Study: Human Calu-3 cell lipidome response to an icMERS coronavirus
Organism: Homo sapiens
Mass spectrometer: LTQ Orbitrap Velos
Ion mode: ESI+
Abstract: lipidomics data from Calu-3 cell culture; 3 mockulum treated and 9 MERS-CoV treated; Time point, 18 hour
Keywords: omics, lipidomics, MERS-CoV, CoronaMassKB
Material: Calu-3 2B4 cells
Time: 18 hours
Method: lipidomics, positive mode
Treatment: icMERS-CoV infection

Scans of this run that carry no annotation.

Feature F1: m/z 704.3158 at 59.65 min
Product m/z  RelativeIntensity
92.9802  3
126.1278  4
134.9744  3
138.9351  4
184.0722  13
315.8596  3
427.9200  4
444.4276  3
704.3206  100

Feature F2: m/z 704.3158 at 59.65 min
Product m/z  RelativeIntensity
184.0874  57
313.2482  6
339.4011  11
340.3157  32
364.2724  100
365.4060  95
366.3855  44
378.3752  16
390.4346  6
392.4431  7
545.8857  6
561.5204  5
563.7261  72
605.7050  8
606.6588  7
643.6855  13
644.8865  10
647.0501  8
661.5663  5
685.7659  22
686.6947  84
687.7448  12

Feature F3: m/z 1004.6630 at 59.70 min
Product m/z  RelativeIntensity
219.1103  26
325.2332  7
365.3515  8
384.2664  20
494.3882  12
550.4702  25
568.4600  15
602.4548  12
640.4355  8
674.4656  11
730.5886  12
752.5083  9
786.5212  38
820.6042  10
834.7575  17
836.7159  7
864.6456  8
892.6429  10
902.7401  7
920.7791  6
948.6973  100
986.9390  19

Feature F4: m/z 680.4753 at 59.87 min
Product m/z  RelativeIntensity
311.3096  16
410.5008  16
475.4490  7
487.1306  6
534.5925  5
557.6209  8
561.7131  5
568.4354  6
581.5159  6
583.5546  8
598.5327  14
608.5888  9
620.0627  6
620.8630  7
622.6609  11
623.5112  10
624.5164  38
627.2736  6
644.7707  8
645.7505  6
662.5703  100
663.5707  61

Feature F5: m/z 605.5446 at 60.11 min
Product m/z  RelativeIntensity
93.0691  4
95.0849  36
97.1005  22
107.0850  4
109.1006  26
111.1162  13
121.1006  16
123.1162  14
125.1319  3
135.1163  17
137.1319  7
149.1318  8
151.1476  5
153.1276  3
163.1475  4
165.1632  4
247.2409  8
249.2571  2
264.2675  7
265.2519  20
267.2673  8
605.5532  100

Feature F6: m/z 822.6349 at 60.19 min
Product m/z  RelativeIntensity
183.9979  81
681.6345  100
762.6426  7
763.6461  40

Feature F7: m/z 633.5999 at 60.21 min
Product m/z  RelativeIntensity
265.3073  11
293.2921  9
341.3479  8
342.2846  10
343.3352  5
559.6298  9
573.5798  13
575.5895  28
577.6454  4
587.6092  5
597.6118  14
601.6190  4
615.5942  100
616.6046  11

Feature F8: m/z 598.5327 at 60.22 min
Product m/z  RelativeIntensity
268.2988  1
269.3030  1
296.3303  3
297.3333  4
312.3252  5
313.3286  5
324.3614  4
325.3652  5
340.3564  3
341.3596  4
369.3907  1
561.6145  2
579.6248  17
580.6296  4
598.5339  100

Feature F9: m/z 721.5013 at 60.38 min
Product m/z  RelativeIntensity
183.9897  100
184.9737  12
371.0602  4
565.5819  12
566.7291  6
580.6564  5
597.6427  6
623.6288  5
661.6506  6
663.5466  4
703.8090  13

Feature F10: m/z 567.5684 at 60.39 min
Product m/z  RelativeIntensity
283.3484  71
311.2986  84
312.3224  7
328.3664  100
329.3542  13
548.6339  80
549.6209  19

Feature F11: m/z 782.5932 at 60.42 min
Product m/z  RelativeIntensity
264.2614  4
389.3392  25
390.3593  41
391.3845  25
392.3447  77
393.2976  100
394.2777  47
590.5795  4
599.5529  7
602.6242  84
604.6249  9
620.6094  38
641.6151  14
723.5396  59
739.5582  5
763.6373  8
764.6080  27

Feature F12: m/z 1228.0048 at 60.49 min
Product m/z  RelativeIntensity
355.1469  13
469.5407  22
495.0734  11
565.3755  10
591.5519  13
660.8248  11
760.6707  24
761.6900  39
767.9366  13
775.5805  11
813.8262  15
870.0060  12
930.5702  17
1004.9078  15
1089.1101  11
1167.1908  13
1168.9631  37
1171.0398  14
1193.0532  11
1194.1903  13
1211.1821  100
1213.1079  14

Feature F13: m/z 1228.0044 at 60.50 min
Product m/z  RelativeIntensity
585.3430  9
760.6493  100
817.4505  13
832.7662  10
871.1896  10
891.4359  18
896.5781  9
899.8091  9
976.0448  11
980.6402  9
1073.7377  11
1126.0593  10
1151.9803  8
1154.2889  8
1164.9740  13
1167.9230  34
1168.6608  14
1184.1853  29
1186.8016  10
1198.2190  17
1209.9863  34
1211.1844  22

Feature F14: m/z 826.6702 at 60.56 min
Product m/z  RelativeIntensity
120.9657  23
145.9975  6
146.9816  5
164.0078  32
184.0727  100
185.0765  17
186.0770  5
222.0131  10
335.3296  15
473.2985  5
487.2207  24
605.5449  4
663.5698  5
685.5511  56
703.5609  8
783.5264  58

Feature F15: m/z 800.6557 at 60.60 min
Product m/z  RelativeIntensity
183.9901  100
184.9881  20
186.0587  4
620.7079  7
658.6700  7
659.6731  57
741.6483  5
757.5676  32
758.6719  6
782.6439  36
783.8548  4
800.6580  67

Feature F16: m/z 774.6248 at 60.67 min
Product m/z  RelativeIntensity
184.0727  100
185.0763  16
186.0770  5

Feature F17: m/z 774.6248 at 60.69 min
Product m/z  RelativeIntensity
183.9736  100
184.9562  18
505.3922  5
731.5223  8

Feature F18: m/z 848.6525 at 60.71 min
Product m/z  RelativeIntensity
184.0727  30
283.2619  2
311.2935  2
848.6540  100

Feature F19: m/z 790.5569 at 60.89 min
Product m/z  RelativeIntensity
183.9921  63
184.9756  13
605.6337  100
747.5341  11

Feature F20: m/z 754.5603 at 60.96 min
Product m/z  RelativeIntensity
363.3453  9
392.3636  30
414.3689  7
415.3495  10
591.6879  5
613.6749  7
631.6841  5
695.5970  4
709.7906  4
710.6965  56
711.6210  100
736.7144  7

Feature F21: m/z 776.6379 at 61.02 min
Product m/z  RelativeIntensity
184.0727  100
185.0763  21
186.0770  7
652.5977  13

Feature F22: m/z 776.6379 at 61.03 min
Product m/z  RelativeIntensity
183.9748  88
184.9634  18
185.9654  4
652.6337  100
733.6282  5

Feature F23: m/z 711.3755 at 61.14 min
Product m/z  RelativeIntensity
319.3685  24
337.3224  100
339.9736  27
441.2614  6
442.3024  7
564.7463  8
565.6165  100
586.6265  5
587.5941  44
590.5990  18
591.6180  33
612.6260  23
613.6542  19
692.7002  8
693.7805  31
694.4126  44

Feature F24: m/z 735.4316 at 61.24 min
Product m/z  RelativeIntensity
184.0237  20
322.0260  29
361.3894  36
379.3871  100
589.6018  13
592.6791  5
593.6708  11
594.6811  13
611.6431  22
615.7638  7
637.6794  11
716.8291  5
718.2629  36

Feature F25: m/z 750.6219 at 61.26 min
Product m/z  RelativeIntensity
146.9813  7
184.0726  100
185.0763  24
186.0770  10
626.5818  59

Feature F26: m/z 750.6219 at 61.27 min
Product m/z  RelativeIntensity
184.0154  100
184.9774  30
185.9704  10
364.2663  12
387.3395  6
390.3003  11
609.6680  6
626.6451  89
707.6697  8
732.5527  9

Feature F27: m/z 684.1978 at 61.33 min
Product m/z  RelativeIntensity
147.0652  12
149.0444  19
207.0316  13
221.0837  40
223.0631  5
225.0421  17
239.0942  8
266.9982  11
281.0500  17
285.0086  11
299.0605  7
341.0166  100
355.0686  56
359.0272  44
400.9828  14
429.0870  34
475.0015  6

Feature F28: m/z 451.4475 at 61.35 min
Product m/z  RelativeIntensity
377.4479  14
397.4524  100

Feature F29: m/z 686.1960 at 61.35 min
Product m/z  RelativeIntensity
147.0651  21
149.0443  31
207.0314  18
221.0836  55
222.0840  16
223.0793  17
225.0421  25
266.9980  14
281.0500  21
341.0165  91
342.0170  53
343.0142  100
355.0684  47
356.0692  29
357.0662  58
359.0270  40
360.0276  26
361.0248  45
402.9805  19
429.0868  19
430.0870  16
431.0850  42

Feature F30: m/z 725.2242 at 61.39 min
Product m/z  RelativeIntensity
362.4293  15
364.3973  100
365.3181  46
386.3350  8
468.4243  7
515.5720  7
583.7570  7
584.6827  8
600.5116  24
601.5110  9
627.1317  12
627.7753  42
665.6398  11
666.5721  50
667.5190  18
668.6102  14
669.7675  22
681.5825  82
682.6049  60
706.7878  31
707.7337  77
708.6948  12

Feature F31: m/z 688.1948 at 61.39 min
Product m/z  RelativeIntensity
147.0652  16
149.0443  25
221.0836  37
222.0842  16
223.0797  30
225.0427  16
341.0165  30
342.0168  34
343.0142  100
344.0145  38
345.0121  37
355.0675  15
356.0691  17
357.0661  52
358.0667  27
359.0606  21
360.0271  17
361.0251  43
362.0252  16
363.0228  17
431.0842  29
433.0822  22

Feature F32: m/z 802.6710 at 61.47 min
Product m/z  RelativeIntensity
120.9656  6
164.0078  9
184.0726  100
185.0763  12
463.2204  5
622.6110  17
661.5494  11
759.5267  13

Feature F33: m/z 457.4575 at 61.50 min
Product m/z  RelativeIntensity
91.9455  20
127.9540  23
135.1163  26
155.0675  30
181.0854  27
185.0976  25
229.1904  23
253.1414  48
325.1613  100
363.9513  21
383.2000  45
427.5014  24
434.2674  35
439.3977  56
455.2938  28

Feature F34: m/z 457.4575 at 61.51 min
Product m/z  RelativeIntensity
177.1256  9
191.1107  6
194.9981  7
203.1559  10
253.1962  10
309.1979  8
325.2910  26
331.3838  7
345.3543  6
369.2573  9
375.4498  6
379.3318  8
383.2338  15
397.1961  41
401.4357  6
413.4446  9
415.3541  6
422.5178  8
439.3576  100
440.3910  30
441.2704  6
455.2737  7

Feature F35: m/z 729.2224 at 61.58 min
Product m/z  RelativeIntensity
338.3186  8
339.2690  13
340.4195  9
365.3853  8
390.3098  70
391.2995  62
392.3689  35
393.4055  29
631.7054  7
644.5943  6
667.7979  8
669.5442  50
670.5826  23
671.6186  12
673.6819  5
684.5770  6
685.6816  22
686.6458  9
693.7703  5
710.6499  40
711.7117  100
712.6306  23

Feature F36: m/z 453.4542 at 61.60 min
Product m/z  RelativeIntensity
360.3901  4
378.4025  15
379.3966  13
397.4772  17
398.4430  100
399.4235  77
453.4554  27

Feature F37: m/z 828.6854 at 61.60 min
Product m/z  RelativeIntensity
120.9655  29
145.9971  7
164.0077  38
184.0726  100
335.3296  13
463.2208  4
489.2357  16
665.5834  8
687.5657  35
705.5771  5
785.5425  39

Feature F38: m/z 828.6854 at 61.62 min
Product m/z  RelativeIntensity
183.9821  6
442.3474  7
666.7501  20
687.7064  14
705.7025  8
785.6642  100
810.7817  4

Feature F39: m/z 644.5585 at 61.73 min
Product m/z  RelativeIntensity
305.2704  28
306.2939  31
340.3561  30
361.3062  97
362.2982  100
387.3938  20
626.6883  83
627.6205  76

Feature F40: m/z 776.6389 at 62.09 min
Product m/z  RelativeIntensity
183.9797  100
184.9877  22
185.9697  7
635.7371  5
652.6750  28

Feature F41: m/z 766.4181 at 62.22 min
Product m/z  RelativeIntensity
95.0850  4
120.9656  17
121.1007  4
146.9813  21
164.0077  25
184.0726  100
279.2669  7
294.3147  7
295.3182  5
321.3139  5
322.3459  5
323.3491  4
441.2357  4
603.5719  7
625.5557  6
668.4721  12
707.4946  13
723.5269  20

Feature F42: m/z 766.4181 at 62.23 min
Product m/z  RelativeIntensity
183.9876  14
428.3432  4
625.6794  15
667.6132  5
668.5624  20
707.5836  77
723.6348  100
747.7017  5
748.7347  8
749.6158  7

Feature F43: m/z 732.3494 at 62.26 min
Product m/z  RelativeIntensity
184.0727  40
732.3511  100

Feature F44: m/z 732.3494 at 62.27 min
Product m/z  RelativeIntensity
184.0011  100
392.4077  8
393.3518  9
394.3801  7
591.7709  12
672.8207  8
676.2043  7
713.7324  9
714.6878  15

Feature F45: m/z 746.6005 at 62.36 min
Product m/z  RelativeIntensity
184.0258  100
605.6798  40
728.7465  5

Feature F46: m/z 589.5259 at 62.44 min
Product m/z  RelativeIntensity
289.3163  4
296.3576  5
306.3815  5
307.3781  13
501.5765  5
515.5184  5
529.5278  12
531.4902  10
533.2782  7
543.6750  7
553.6552  7
571.5475  100
572.5371  17

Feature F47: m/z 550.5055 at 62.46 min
Product m/z  RelativeIntensity
268.3261  5
270.2618  14
284.3376  7
421.3958  5
475.7209  7
476.5060  37
477.4224  100
478.4838  6
495.3852  6
519.6160  19
520.6351  13
531.6091  6
532.5998  41
533.4896  33

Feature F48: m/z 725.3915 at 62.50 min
Product m/z  RelativeIntensity
333.3521  29
339.9652  24
351.3066  100
708.2658  44

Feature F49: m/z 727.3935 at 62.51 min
Product m/z  RelativeIntensity
333.3631  36
340.0413  15
341.0171  15
342.0354  28
351.3447  100
352.4217  36
353.3993  49
364.3034  4
365.2769  6
552.6487  8
623.6284  6
667.6536  6
668.6614  14
669.7083  4
708.9679  9
709.6912  47
710.3655  74

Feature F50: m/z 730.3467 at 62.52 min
Product m/z  RelativeIntensity
183.9866  7
339.2915  24
340.3318  22
364.3647  17
365.3064  11
367.4182  5
368.3367  5
392.3189  100
393.3234  84
633.5912  5
671.9103  6
712.7078  15
713.6533  42

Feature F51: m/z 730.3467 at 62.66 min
Product m/z  RelativeIntensity
339.3004  22
364.3128  16
367.3617  4
392.3206  100
712.6744  18

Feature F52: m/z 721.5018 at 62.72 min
Product m/z  RelativeIntensity
183.9324  49
184.9812  7
239.0085  4
299.2070  5
353.2987  12
409.4968  4
423.4087  100
660.7400  9
661.6329  9
662.6167  4
663.5910  4
685.5987  8
686.6469  5
702.7452  8
703.6501  26
704.7315  10

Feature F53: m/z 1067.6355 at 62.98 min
Product m/z  RelativeIntensity
787.3245  19
843.3900  85
899.4529  100
955.5151  88
1011.5773  16

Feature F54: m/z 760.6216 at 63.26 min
Product m/z  RelativeIntensity
183.9960  50
339.2969  6
340.2660  8
341.2896  5
364.2765  19
365.2727  22
366.2659  11
367.3570  4
368.3363  8
369.3501  5
392.3295  18
393.3151  27
394.3062  13
395.3495  4
396.3680  9
397.3650  6
420.3470  26
421.3632  40
422.3425  25
619.6548  100
741.8087  7
742.6758  24

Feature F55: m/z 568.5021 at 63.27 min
Product m/z  RelativeIntensity
267.2675  18
268.2707  19
269.2740  3
282.2780  3
296.3300  12
298.3097  1
300.2887  4
300.3248  5
312.3251  4
550.5939  3
568.5046  100

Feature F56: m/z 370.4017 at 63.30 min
Product m/z  RelativeIntensity
194.9858  9
294.9420  5
310.7473  6
328.9872  31
338.4034  63
339.3698  9
352.4010  100
353.3127  14

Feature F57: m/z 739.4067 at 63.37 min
Product m/z  RelativeIntensity
339.9895  22
347.3557  28
365.3147  100
592.6210  7
614.6347  8
618.5906  17
619.6331  16
640.7410  19
641.6326  10
720.9422  6
722.1100  43

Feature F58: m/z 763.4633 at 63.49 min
Product m/z  RelativeIntensity
183.9758  13
281.0220  7
282.0214  9
283.0275  14
284.0394  10
285.0247  4
322.0042  22
389.4202  43
407.4202  100
431.1210  6
432.0876  9
433.1086  5
505.1739  7
506.1597  14
507.1792  12
508.1584  11
621.6750  5
622.6806  5
665.7144  7
746.2645  25

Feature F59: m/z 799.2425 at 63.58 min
Product m/z  RelativeIntensity
183.9835  68
208.0369  7
264.2416  6
469.4555  6
497.4477  8
593.7760  7
613.7609  9
618.6519  11
637.7256  7
657.6956  17
658.7776  17
665.7219  7
710.7057  5
721.6280  6
738.7655  24
739.6357  100
740.7226  34
741.7528  8
755.4055  17
756.3378  7
780.7029  20
781.7101  31

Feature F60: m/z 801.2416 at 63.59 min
Product m/z  RelativeIntensity
184.0231  100
185.0703  6
659.7519  6
783.8048  8

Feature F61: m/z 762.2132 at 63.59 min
Product m/z  RelativeIntensity
147.0651  20
149.0443  34
151.0410  11
184.0726  100
185.0763  12
221.0836  25
223.0798  14
281.0502  32
282.0504  25
283.0471  45
284.0479  12
299.0605  15
301.0577  17
341.0166  14
342.0170  17
343.0143  37
344.0142  14
345.0117  11
357.0663  18
361.0251  16
417.0332  24
419.0312  12

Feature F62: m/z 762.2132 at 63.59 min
Product m/z  RelativeIntensity
183.9971  25
281.0134  58
282.0203  50
283.0193  100
284.0191  31
285.0055  24
298.9744  10
301.0085  13
343.0262  19
344.0102  10
357.1284  16
429.0989  15
430.1137  15
431.0714  52
432.1053  28
433.1080  34
503.1913  13
504.1859  21
505.1329  89
506.1408  60
507.1285  88
620.6642  27

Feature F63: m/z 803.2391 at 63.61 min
Product m/z  RelativeIntensity
183.9840  100
185.0412  4
661.6503  11
662.7444  6
784.7802  5
785.7845  9
